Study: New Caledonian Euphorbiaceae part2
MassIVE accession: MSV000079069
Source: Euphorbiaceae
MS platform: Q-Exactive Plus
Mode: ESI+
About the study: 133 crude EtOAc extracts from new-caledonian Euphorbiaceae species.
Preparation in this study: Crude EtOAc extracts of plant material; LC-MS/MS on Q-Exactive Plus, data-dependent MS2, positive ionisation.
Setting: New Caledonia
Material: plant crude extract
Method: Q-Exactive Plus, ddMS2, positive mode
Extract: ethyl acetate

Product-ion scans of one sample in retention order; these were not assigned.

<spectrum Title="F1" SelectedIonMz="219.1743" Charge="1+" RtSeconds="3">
<data>
<peak mz="63.9191" height="100"/>
<peak mz="219.1744" height="23"/>
<peak mz="105.2485" height="7"/>
<peak mz="196.2076" height="7"/>
<peak mz="186.5643" height="6"/>
<peak mz="89.3057" height="5"/>
<peak mz="141.3320" height="5"/>
<peak mz="87.6213" height="5"/>
</data>
</spectrum>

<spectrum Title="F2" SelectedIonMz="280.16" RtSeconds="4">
<data>
<peak mz="149.0233" height="100"/>
<peak mz="219.0578" height="6"/>
<peak mz="150.0264" height="5"/>
<peak mz="172.0706" height="5"/>
<peak mz="69.0687" height="5"/>
<peak mz="176.9628" height="5"/>
<peak mz="245.0886" height="5"/>
</data>
</spectrum>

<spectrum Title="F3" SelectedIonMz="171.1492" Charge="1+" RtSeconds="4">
<data>
<peak mz="89.0714" height="100"/>
<peak mz="171.1490" height="92"/>
<peak mz="72.0449" height="91"/>
<peak mz="83.0859" height="24"/>
<peak mz="149.8167" height="6"/>
</data>
</spectrum>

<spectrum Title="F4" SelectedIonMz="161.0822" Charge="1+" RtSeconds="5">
<data>
<peak mz="161.0827" height="100"/>
<peak mz="120.0558" height="78"/>
<peak mz="93.0453" height="62"/>
<peak mz="68.0502" height="33"/>
<peak mz="95.0607" height="24"/>
<peak mz="119.0606" height="12"/>
<peak mz="134.0712" height="11"/>
<peak mz="96.0448" height="11"/>
<peak mz="92.0498" height="10"/>
<peak mz="121.0641" height="9"/>
</data>
</spectrum>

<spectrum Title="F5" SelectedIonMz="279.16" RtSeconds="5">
<data>
<peak mz="149.0235" height="100"/>
<peak mz="219.0569" height="8"/>
<peak mz="57.0703" height="5"/>
<peak mz="71.0859" height="4"/>
</data>
</spectrum>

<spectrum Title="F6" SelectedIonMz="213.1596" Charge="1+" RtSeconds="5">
<data>
<peak mz="88.0762" height="100"/>
<peak mz="213.1596" height="13"/>
<peak mz="65.8727" height="11"/>
<peak mz="65.8758" height="7"/>
<peak mz="65.8677" height="6"/>
<peak mz="194.8044" height="6"/>
</data>
</spectrum>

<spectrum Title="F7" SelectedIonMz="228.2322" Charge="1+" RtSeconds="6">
<data>
<peak mz="228.2320" height="100"/>
<peak mz="65.7876" height="14"/>
<peak mz="65.7845" height="11"/>
<peak mz="69.8004" height="7"/>
<peak mz="157.1371" height="6"/>
<peak mz="166.0566" height="6"/>
<peak mz="145.2285" height="5"/>
</data>
</spectrum>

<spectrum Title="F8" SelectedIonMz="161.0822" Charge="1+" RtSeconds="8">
<data>
<peak mz="161.0823" height="100"/>
<peak mz="120.0558" height="81"/>
<peak mz="93.0452" height="58"/>
<peak mz="68.0501" height="38"/>
<peak mz="121.0636" height="25"/>
<peak mz="96.0448" height="23"/>
<peak mz="95.0607" height="21"/>
<peak mz="119.0604" height="19"/>
<peak mz="134.0710" height="17"/>
<peak mz="79.0294" height="17"/>
</data>
</spectrum>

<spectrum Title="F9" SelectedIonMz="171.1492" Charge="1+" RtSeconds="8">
<data>
<peak mz="89.0714" height="100"/>
<peak mz="171.1489" height="77"/>
<peak mz="72.0450" height="76"/>
<peak mz="83.0860" height="19"/>
<peak mz="155.1804" height="5"/>
</data>
</spectrum>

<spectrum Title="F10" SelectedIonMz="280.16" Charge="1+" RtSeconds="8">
<data>
<peak mz="149.0233" height="100"/>
<peak mz="150.0268" height="11"/>
<peak mz="90.1036" height="6"/>
<peak mz="71.0860" height="6"/>
<peak mz="203.9456" height="5"/>
<peak mz="57.9706" height="5"/>
</data>
</spectrum>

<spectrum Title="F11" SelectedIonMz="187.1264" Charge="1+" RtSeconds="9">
<data>
<peak mz="88.0221" height="100"/>
<peak mz="83.0859" height="12"/>
<peak mz="185.1798" height="6"/>
<peak mz="78.9207" height="6"/>
</data>
</spectrum>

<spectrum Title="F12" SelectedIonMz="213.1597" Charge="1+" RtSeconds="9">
<data>
<peak mz="88.0762" height="100"/>
<peak mz="213.1591" height="8"/>
<peak mz="56.0089" height="5"/>
<peak mz="61.9236" height="5"/>
</data>
</spectrum>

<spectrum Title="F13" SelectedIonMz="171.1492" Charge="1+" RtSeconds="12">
<data>
<peak mz="89.0713" height="100"/>
<peak mz="72.0450" height="90"/>
<peak mz="171.1491" height="89"/>
<peak mz="83.0860" height="17"/>
<peak mz="55.0548" height="7"/>
</data>
</spectrum>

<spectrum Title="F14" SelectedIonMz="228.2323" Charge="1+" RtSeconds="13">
<data>
<peak mz="228.2320" height="100"/>
<peak mz="74.8861" height="7"/>
<peak mz="111.9249" height="6"/>
<peak mz="110.8446" height="6"/>
<peak mz="224.1632" height="6"/>
</data>
</spectrum>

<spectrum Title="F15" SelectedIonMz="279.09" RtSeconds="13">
<data>
<peak mz="149.0234" height="100"/>
<peak mz="279.0938" height="21"/>
<peak mz="219.0580" height="4"/>
<peak mz="269.3316" height="4"/>
<peak mz="82.9319" height="4"/>
<peak mz="57.0706" height="4"/>
</data>
</spectrum>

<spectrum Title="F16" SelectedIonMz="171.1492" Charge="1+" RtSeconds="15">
<data>
<peak mz="89.0715" height="100"/>
<peak mz="72.0450" height="78"/>
<peak mz="171.1492" height="70"/>
<peak mz="83.0860" height="20"/>
<peak mz="55.0549" height="6"/>
</data>
</spectrum>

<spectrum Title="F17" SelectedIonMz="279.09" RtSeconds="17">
<data>
<peak mz="149.0234" height="100"/>
<peak mz="63.9170" height="59"/>
<peak mz="279.0938" height="18"/>
<peak mz="219.0569" height="5"/>
<peak mz="71.0861" height="4"/>
<peak mz="57.0705" height="4"/>
<peak mz="215.1549" height="3"/>
<peak mz="215.1313" height="3"/>
<peak mz="206.2522" height="3"/>
<peak mz="130.9944" height="3"/>
</data>
</spectrum>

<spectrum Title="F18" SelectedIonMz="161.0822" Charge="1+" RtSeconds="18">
<data>
<peak mz="161.0824" height="100"/>
<peak mz="120.0559" height="85"/>
<peak mz="93.0453" height="80"/>
<peak mz="68.0502" height="39"/>
<peak mz="119.0607" height="30"/>
<peak mz="121.0635" height="29"/>
<peak mz="134.0714" height="18"/>
<peak mz="96.0447" height="18"/>
<peak mz="95.0607" height="11"/>
<peak mz="54.0345" height="10"/>
</data>
</spectrum>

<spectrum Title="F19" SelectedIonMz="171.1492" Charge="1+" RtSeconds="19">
<data>
<peak mz="89.0715" height="100"/>
<peak mz="171.1495" height="86"/>
<peak mz="72.0450" height="80"/>
<peak mz="83.0859" height="9"/>
<peak mz="51.0367" height="5"/>
</data>
</spectrum>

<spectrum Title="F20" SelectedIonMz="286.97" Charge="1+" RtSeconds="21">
<data>
<peak mz="63.9174" height="100"/>
<peak mz="139.0062" height="28"/>
<peak mz="174.9615" height="23"/>
<peak mz="251.9074" height="6"/>
<peak mz="59.0719" height="6"/>
<peak mz="129.0117" height="5"/>
<peak mz="246.0666" height="5"/>
</data>
</spectrum>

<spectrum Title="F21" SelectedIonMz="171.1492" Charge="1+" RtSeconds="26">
<data>
<peak mz="89.0714" height="100"/>
<peak mz="171.1491" height="100"/>
<peak mz="72.0450" height="83"/>
<peak mz="83.0860" height="23"/>
<peak mz="97.0651" height="4"/>
</data>
</spectrum>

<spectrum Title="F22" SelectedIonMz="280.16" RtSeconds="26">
<data>
<peak mz="149.0235" height="100"/>
<peak mz="71.0863" height="8"/>
<peak mz="150.0270" height="8"/>
<peak mz="219.0575" height="7"/>
<peak mz="200.1500" height="5"/>
<peak mz="61.0581" height="5"/>
</data>
</spectrum>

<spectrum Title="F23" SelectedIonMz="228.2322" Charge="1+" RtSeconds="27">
<data>
<peak mz="228.2323" height="100"/>
<peak mz="64.9848" height="37"/>
<peak mz="64.9816" height="12"/>
<peak mz="108.0124" height="6"/>
<peak mz="220.8527" height="6"/>
</data>
</spectrum>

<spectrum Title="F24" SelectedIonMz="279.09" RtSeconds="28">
<data>
<peak mz="149.0233" height="100"/>
<peak mz="63.9178" height="43"/>
<peak mz="63.9141" height="32"/>
<peak mz="279.0929" height="24"/>
<peak mz="57.0707" height="6"/>
<peak mz="71.0863" height="5"/>
<peak mz="219.0569" height="5"/>
<peak mz="254.7185" height="4"/>
<peak mz="146.9775" height="4"/>
<peak mz="71.9002" height="4"/>
</data>
</spectrum>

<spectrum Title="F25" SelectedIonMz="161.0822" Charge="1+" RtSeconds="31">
<data>
<peak mz="161.0826" height="100"/>
<peak mz="120.0559" height="83"/>
<peak mz="93.0451" height="57"/>
<peak mz="68.0501" height="32"/>
<peak mz="121.0636" height="29"/>
<peak mz="134.0711" height="22"/>
<peak mz="95.0609" height="21"/>
<peak mz="96.0448" height="20"/>
<peak mz="119.0609" height="18"/>
<peak mz="79.0295" height="9"/>
</data>
</spectrum>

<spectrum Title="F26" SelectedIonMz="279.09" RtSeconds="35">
<data>
<peak mz="149.0235" height="100"/>
<peak mz="63.9121" height="43"/>
<peak mz="279.0938" height="26"/>
<peak mz="63.9083" height="13"/>
<peak mz="219.0558" height="4"/>
<peak mz="128.1497" height="3"/>
<peak mz="150.0251" height="3"/>
<peak mz="117.9841" height="3"/>
<peak mz="147.1927" height="3"/>
<peak mz="103.8483" height="2"/>
</data>
</spectrum>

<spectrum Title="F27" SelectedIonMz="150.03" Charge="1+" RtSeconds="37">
<data>
<peak mz="121.0286" height="100"/>
<peak mz="150.0267" height="80"/>
<peak mz="121.0395" height="19"/>
<peak mz="65.0393" height="18"/>
<peak mz="122.0320" height="12"/>
<peak mz="93.0339" height="10"/>
<peak mz="67.0295" height="5"/>
<peak mz="93.0702" height="5"/>
<peak mz="107.0857" height="4"/>
<peak mz="121.1016" height="3"/>
</data>
</spectrum>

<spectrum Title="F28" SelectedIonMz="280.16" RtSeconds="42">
<data>
<peak mz="149.0232" height="100"/>
<peak mz="150.0270" height="12"/>
</data>
</spectrum>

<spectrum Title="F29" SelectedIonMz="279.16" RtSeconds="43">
<data>
<peak mz="149.0232" height="100"/>
<peak mz="219.0576" height="7"/>
<peak mz="192.9728" height="4"/>
<peak mz="211.8574" height="4"/>
</data>
</spectrum>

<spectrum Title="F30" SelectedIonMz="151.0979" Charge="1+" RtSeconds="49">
<data>
<peak mz="151.0977" height="100"/>
<peak mz="111.0794" height="94"/>
<peak mz="110.0716" height="47"/>
<peak mz="69.0453" height="20"/>
<peak mz="124.0871" height="15"/>
<peak mz="109.0767" height="14"/>
<peak mz="68.0501" height="12"/>
<peak mz="134.0713" height="10"/>
<peak mz="83.0609" height="8"/>
<peak mz="110.0835" height="8"/>
</data>
</spectrum>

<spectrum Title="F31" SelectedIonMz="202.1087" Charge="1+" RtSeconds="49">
<data>
<peak mz="161.0821" height="100"/>
<peak mz="202.1086" height="17"/>
<peak mz="120.0558" height="17"/>
<peak mz="179.0927" height="7"/>
<peak mz="79.0295" height="5"/>
<peak mz="162.0889" height="5"/>
<peak mz="93.0452" height="5"/>
<peak mz="134.0713" height="5"/>
<peak mz="121.0639" height="4"/>
<peak mz="175.0976" height="4"/>
</data>
</spectrum>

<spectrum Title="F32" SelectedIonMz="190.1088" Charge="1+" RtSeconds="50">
<data>
<peak mz="61.0113" height="100"/>
<peak mz="62.0191" height="81"/>
<peak mz="148.9558" height="73"/>
<peak mz="146.9461" height="64"/>
<peak mz="79.0217" height="54"/>
<peak mz="105.9633" height="29"/>
<peak mz="166.9100" height="21"/>
<peak mz="145.9485" height="20"/>
<peak mz="166.9661" height="19"/>
<peak mz="149.9537" height="19"/>
</data>
</spectrum>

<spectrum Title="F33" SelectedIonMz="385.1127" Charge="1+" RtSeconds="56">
<data>
<peak mz="161.0596" height="100"/>
<peak mz="133.0647" height="30"/>
<peak mz="193.0857" height="19"/>
<peak mz="167.0702" height="16"/>
<peak mz="105.0701" height="12"/>
<peak mz="207.0654" height="9"/>
<peak mz="251.0917" height="8"/>
<peak mz="233.0440" height="6"/>
<peak mz="241.9871" height="5"/>
<peak mz="261.0757" height="5"/>
</data>
</spectrum>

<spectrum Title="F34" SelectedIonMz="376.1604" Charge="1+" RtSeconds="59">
<data>
<peak mz="147.0440" height="100"/>
<peak mz="179.0701" height="65"/>
<peak mz="167.0701" height="45"/>
<peak mz="85.0289" height="42"/>
<peak mz="119.0493" height="30"/>
<peak mz="137.0597" height="24"/>
<peak mz="135.0440" height="23"/>
<peak mz="149.0596" height="23"/>
<peak mz="151.0753" height="13"/>
<peak mz="97.0289" height="11"/>
</data>
</spectrum>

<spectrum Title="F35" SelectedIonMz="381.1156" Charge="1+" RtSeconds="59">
<data>
<peak mz="381.1161" height="100"/>
<peak mz="237.9923" height="31"/>
<peak mz="65.0160" height="25"/>
<peak mz="280.0024" height="25"/>
<peak mz="65.0125" height="14"/>
<peak mz="222.9686" height="9"/>
<peak mz="125.0923" height="7"/>
<peak mz="151.8376" height="6"/>
<peak mz="240.2796" height="6"/>
<peak mz="67.9121" height="6"/>
</data>
</spectrum>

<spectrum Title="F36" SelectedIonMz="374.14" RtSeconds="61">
<data>
<peak mz="151.0390" height="100"/>
<peak mz="225.8857" height="46"/>
<peak mz="212.0916" height="4"/>
<peak mz="207.8749" height="4"/>
<peak mz="195.8750" height="4"/>
<peak mz="213.8864" height="3"/>
<peak mz="295.9552" height="3"/>
<peak mz="70.0658" height="2"/>
<peak mz="141.0544" height="2"/>
<peak mz="274.7224" height="2"/>
</data>
</spectrum>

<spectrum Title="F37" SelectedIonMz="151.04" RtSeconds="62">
<data>
<peak mz="61.0113" height="100"/>
<peak mz="151.0389" height="48"/>
<peak mz="120.9406" height="43"/>
<peak mz="135.9276" height="23"/>
<peak mz="72.9377" height="20"/>
<peak mz="138.9511" height="13"/>
<peak mz="90.9481" height="10"/>
<peak mz="102.9303" height="9"/>
<peak mz="105.9174" height="9"/>
<peak mz="107.9601" height="6"/>
</data>
</spectrum>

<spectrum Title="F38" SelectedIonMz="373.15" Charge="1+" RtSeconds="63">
<data>
<peak mz="373.1454" height="100"/>
<peak mz="225.8850" height="12"/>
<peak mz="294.9551" height="11"/>
<peak mz="211.0942" height="5"/>
<peak mz="151.0383" height="2"/>
<peak mz="207.8740" height="1"/>
<peak mz="61.0113" height="1"/>
<peak mz="203.0526" height="1"/>
<peak mz="254.8910" height="1"/>
<peak mz="337.3662" height="1"/>
</data>
</spectrum>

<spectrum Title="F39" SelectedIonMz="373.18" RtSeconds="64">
<data>
<peak mz="373.1836" height="100"/>
<peak mz="294.9544" height="12"/>
<peak mz="225.8851" height="10"/>
<peak mz="65.0570" height="5"/>
<peak mz="211.0938" height="3"/>
<peak mz="295.9565" height="1"/>
<peak mz="142.1183" height="1"/>
<peak mz="84.0074" height="1"/>
</data>
</spectrum>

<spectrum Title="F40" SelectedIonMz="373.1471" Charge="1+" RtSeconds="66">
<data>
<peak mz="373.1457" height="100"/>
<peak mz="294.9547" height="17"/>
<peak mz="225.8854" height="9"/>
<peak mz="211.0937" height="6"/>
<peak mz="286.0612" height="1"/>
<peak mz="268.0486" height="1"/>
<peak mz="207.8755" height="1"/>
<peak mz="131.0388" height="1"/>
<peak mz="61.0798" height="1"/>
</data>
</spectrum>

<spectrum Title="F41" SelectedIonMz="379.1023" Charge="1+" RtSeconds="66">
<data>
<peak mz="167.0704" height="100"/>
<peak mz="311.0545" height="77"/>
<peak mz="283.0603" height="46"/>
<peak mz="343.0798" height="26"/>
<peak mz="265.0483" height="14"/>
<peak mz="237.0545" height="10"/>
<peak mz="293.0444" height="10"/>
<peak mz="312.0589" height="9"/>
<peak mz="179.0336" height="7"/>
<peak mz="361.2414" height="6"/>
</data>
</spectrum>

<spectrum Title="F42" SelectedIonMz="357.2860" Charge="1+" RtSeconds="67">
<data>
<peak mz="227.1752" height="100"/>
<peak mz="114.0915" height="94"/>
<peak mz="244.2017" height="55"/>
<peak mz="357.2856" height="45"/>
<peak mz="340.2589" height="32"/>
<peak mz="131.1179" height="29"/>
<peak mz="209.1648" height="23"/>
<peak mz="96.0811" height="15"/>
<peak mz="339.2752" height="13"/>
<peak mz="322.2486" height="11"/>
</data>
</spectrum>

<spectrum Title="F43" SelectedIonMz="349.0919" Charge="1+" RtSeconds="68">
<data>
<peak mz="281.0443" height="100"/>
<peak mz="137.0595" height="86"/>
<peak mz="313.0699" height="49"/>
<peak mz="301.0705" height="33"/>
<peak mz="253.0495" height="28"/>
<peak mz="66.0973" height="22"/>
<peak mz="295.0600" height="12"/>
<peak mz="298.0458" height="11"/>
</data>
</spectrum>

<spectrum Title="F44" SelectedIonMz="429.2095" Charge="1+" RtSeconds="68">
<data>
<peak mz="429.2097" height="100"/>
<peak mz="192.0383" height="15"/>
<peak mz="259.0796" height="4"/>
<peak mz="203.0524" height="4"/>
<peak mz="85.0280" height="2"/>
<peak mz="235.0549" height="2"/>
<peak mz="237.0226" height="2"/>
</data>
</spectrum>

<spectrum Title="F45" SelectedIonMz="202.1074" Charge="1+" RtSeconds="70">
<data>
<peak mz="156.1018" height="100"/>
<peak mz="124.0758" height="88"/>
<peak mz="184.0967" height="86"/>
<peak mz="96.0811" height="36"/>
<peak mz="84.0448" height="31"/>
<peak mz="73.0653" height="14"/>
<peak mz="185.1005" height="6"/>
<peak mz="157.1053" height="5"/>
<peak mz="125.0792" height="3"/>
<peak mz="179.9539" height="3"/>
</data>
</spectrum>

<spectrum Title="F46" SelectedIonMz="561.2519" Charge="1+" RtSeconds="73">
<data>
<peak mz="561.2513" height="100"/>
<peak mz="429.2091" height="10"/>
<peak mz="335.0953" height="2"/>
<peak mz="430.2120" height="1"/>
<peak mz="543.2451" height="1"/>
<peak mz="262.8684" height="1"/>
<peak mz="446.9564" height="1"/>
<peak mz="494.2331" height="1"/>
<peak mz="502.4568" height="1"/>
</data>
</spectrum>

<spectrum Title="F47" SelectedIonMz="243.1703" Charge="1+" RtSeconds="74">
<data>
<peak mz="114.0915" height="100"/>
<peak mz="85.0652" height="36"/>
<peak mz="113.0599" height="27"/>
<peak mz="131.1179" height="14"/>
<peak mz="115.0949" height="4"/>
<peak mz="208.1332" height="3"/>
<peak mz="67.0549" height="3"/>
<peak mz="84.9602" height="2"/>
</data>
</spectrum>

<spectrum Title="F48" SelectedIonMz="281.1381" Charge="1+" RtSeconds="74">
<data>
<peak mz="281.1380" height="100"/>
<peak mz="175.1118" height="56"/>
<peak mz="157.1011" height="49"/>
<peak mz="187.1116" height="38"/>
<peak mz="199.1118" height="36"/>
<peak mz="203.1066" height="35"/>
<peak mz="217.1221" height="33"/>
<peak mz="215.1066" height="30"/>
<peak mz="185.0960" height="30"/>
<peak mz="245.1170" height="25"/>
</data>
</spectrum>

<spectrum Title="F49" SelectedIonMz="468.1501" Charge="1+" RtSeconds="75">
<data>
<peak mz="186.0760" height="100"/>
<peak mz="123.0443" height="15"/>
<peak mz="121.0285" height="14"/>
<peak mz="151.0387" height="10"/>
<peak mz="150.0546" height="6"/>
<peak mz="187.0795" height="5"/>
<peak mz="133.0285" height="3"/>
<peak mz="168.0654" height="3"/>
<peak mz="228.0864" height="3"/>
</data>
</spectrum>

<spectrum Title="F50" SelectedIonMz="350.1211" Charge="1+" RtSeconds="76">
<data>
<peak mz="350.1208" height="100"/>
<peak mz="188.0679" height="5"/>
<peak mz="203.0521" height="3"/>
<peak mz="319.0470" height="1"/>
<peak mz="308.9755" height="1"/>
<peak mz="229.2888" height="1"/>
<peak mz="85.1043" height="1"/>
<peak mz="132.0234" height="1"/>
</data>
</spectrum>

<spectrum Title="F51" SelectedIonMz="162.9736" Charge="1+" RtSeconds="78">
<data>
<peak mz="84.9602" height="100"/>
<peak mz="131.0491" height="17"/>
<peak mz="102.9706" height="10"/>
<peak mz="107.0858" height="5"/>
<peak mz="103.0546" height="4"/>
<peak mz="162.9736" height="3"/>
<peak mz="55.9351" height="3"/>
<peak mz="134.9789" height="3"/>
<peak mz="135.0436" height="3"/>
<peak mz="121.1013" height="2"/>
</data>
</spectrum>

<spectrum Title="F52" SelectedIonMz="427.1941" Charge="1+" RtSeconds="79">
<data>
<peak mz="427.1939" height="100"/>
<peak mz="247.1299" height="34"/>
<peak mz="203.0522" height="27"/>
<peak mz="249.1464" height="5"/>
<peak mz="201.0370" height="4"/>
<peak mz="99.0454" height="4"/>
<peak mz="234.9902" height="3"/>
<peak mz="349.4322" height="3"/>
<peak mz="213.2108" height="3"/>
<peak mz="151.9010" height="3"/>
</data>
</spectrum>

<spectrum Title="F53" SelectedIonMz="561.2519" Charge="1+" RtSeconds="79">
<data>
<peak mz="561.2517" height="100"/>
<peak mz="429.2091" height="11"/>
<peak mz="335.0936" height="1"/>
<peak mz="167.0704" height="1"/>
<peak mz="430.2080" height="1"/>
<peak mz="385.7707" height="1"/>
<peak mz="358.4318" height="1"/>
<peak mz="408.7636" height="1"/>
<peak mz="237.1747" height="1"/>
</data>
</spectrum>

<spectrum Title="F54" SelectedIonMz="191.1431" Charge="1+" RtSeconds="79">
<data>
<peak mz="191.1430" height="100"/>
<peak mz="173.1324" height="86"/>
<peak mz="133.1012" height="70"/>
<peak mz="107.0858" height="46"/>
<peak mz="131.0856" height="44"/>
<peak mz="149.1325" height="36"/>
<peak mz="121.1014" height="33"/>
<peak mz="135.0804" height="27"/>
<peak mz="145.1012" height="21"/>
<peak mz="105.0702" height="20"/>
</data>
</spectrum>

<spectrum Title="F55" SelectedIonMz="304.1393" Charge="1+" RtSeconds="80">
<data>
<peak mz="184.0968" height="100"/>
<peak mz="142.0863" height="98"/>
<peak mz="85.0289" height="80"/>
<peak mz="97.0288" height="53"/>
<peak mz="69.0705" height="26"/>
<peak mz="114.0916" height="23"/>
<peak mz="208.0964" height="18"/>
<peak mz="71.0861" height="15"/>
<peak mz="109.0287" height="15"/>
<peak mz="127.0390" height="15"/>
</data>
</spectrum>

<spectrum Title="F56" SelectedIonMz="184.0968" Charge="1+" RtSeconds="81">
<data>
<peak mz="69.0705" height="100"/>
<peak mz="184.0968" height="24"/>
<peak mz="60.0451" height="20"/>
<peak mz="86.0241" height="18"/>
<peak mz="138.0913" height="8"/>
<peak mz="97.0652" height="7"/>
<peak mz="156.1018" height="6"/>
<peak mz="71.0861" height="4"/>
<peak mz="70.0738" height="3"/>
<peak mz="133.0283" height="2"/>
</data>
</spectrum>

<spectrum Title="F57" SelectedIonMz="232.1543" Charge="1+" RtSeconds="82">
<data>
<peak mz="114.0916" height="100"/>
<peak mz="214.1438" height="27"/>
<peak mz="132.1020" height="18"/>
<peak mz="101.0600" height="6"/>
<peak mz="55.0550" height="5"/>
<peak mz="96.0811" height="5"/>
<peak mz="79.0219" height="4"/>
<peak mz="69.0706" height="3"/>
<peak mz="115.0950" height="3"/>
<peak mz="115.0756" height="3"/>
</data>
</spectrum>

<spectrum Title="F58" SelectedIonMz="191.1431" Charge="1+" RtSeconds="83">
<data>
<peak mz="191.1428" height="100"/>
<peak mz="173.1323" height="43"/>
<peak mz="107.0858" height="37"/>
<peak mz="149.0961" height="31"/>
<peak mz="131.0856" height="28"/>
<peak mz="121.1013" height="28"/>
<peak mz="133.1012" height="26"/>
<peak mz="135.0804" height="19"/>
<peak mz="69.0341" height="18"/>
<peak mz="149.1322" height="16"/>
</data>
</spectrum>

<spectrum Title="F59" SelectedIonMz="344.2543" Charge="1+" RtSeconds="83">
<data>
<peak mz="114.0915" height="100"/>
<peak mz="227.1752" height="31"/>
<peak mz="131.1179" height="18"/>
<peak mz="326.2437" height="14"/>
<peak mz="228.1590" height="11"/>
<peak mz="244.2017" height="11"/>
<peak mz="327.2265" height="9"/>
<peak mz="96.0812" height="5"/>
<peak mz="89.0602" height="4"/>
<peak mz="160.0755" height="4"/>
</data>
</spectrum>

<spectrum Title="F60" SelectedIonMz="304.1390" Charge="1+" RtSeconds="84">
<data>
<peak mz="142.0863" height="100"/>
<peak mz="184.0967" height="95"/>
<peak mz="85.0288" height="73"/>
<peak mz="97.0287" height="45"/>
<peak mz="69.0705" height="21"/>
<peak mz="114.0917" height="18"/>
<peak mz="208.0968" height="17"/>
<peak mz="127.0389" height="14"/>
<peak mz="109.0286" height="13"/>
<peak mz="71.0862" height="13"/>
</data>
</spectrum>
